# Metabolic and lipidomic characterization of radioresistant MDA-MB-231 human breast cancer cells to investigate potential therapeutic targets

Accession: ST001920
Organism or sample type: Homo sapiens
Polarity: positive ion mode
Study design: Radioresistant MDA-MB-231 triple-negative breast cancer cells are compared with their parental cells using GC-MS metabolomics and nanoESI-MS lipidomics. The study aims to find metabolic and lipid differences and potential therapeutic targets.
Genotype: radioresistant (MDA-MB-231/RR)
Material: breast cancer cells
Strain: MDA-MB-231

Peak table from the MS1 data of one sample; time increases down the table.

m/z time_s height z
808.6 82 3.2e4 -
522.8 82 2.8e4 -
814.3 82 2.3e4 -
769.6 82 2.0e4 -
1015.8 82 2.0e4 -
608.3 82 4.0e4 -
797.1 82 3.0e4 -
1033.3 82 2.7e4 -
821.2 82 2.4e4 1
752.4 82 2.4e4 -
1036.8 82 2.3e4 -
1041.8 82 2.2e4 -
758.7 82 4.2e4 -
684.3 82 2.5e4 -
606.8 82 2.4e4 -
641.5 82 2.3e4 -
1168.4 82 2.0e4 -
685.4 82 2.4e4 -
825.6 82 2.2e4 -
686.9 82 2.1e4 -
582.9 82 2.0e4 -
747.5 82 2.0e4 -
922.3 82 2.8e4 -
776.3 82 2.4e4 -
1014.3 82 2.3e4 -
563.3 83 3.0e4 1
777.2 83 2.5e4 -
809.2 83 2.5e4 -
772.7 83 2.4e4 -
628.6 83 2.3e4 -
639.3 83 2.3e4 -
642.6 83 2.2e4 -
786.1 83 4.2e4 -
1009.5 83 4.1e4 -
720.6 83 3.6e4 -
774.4 83 2.5e4 -
823.3 83 2.4e4 -
847.0 83 2.1e4 -
735.4 83 2.1e4 -
778.6 83 2.0e4 -
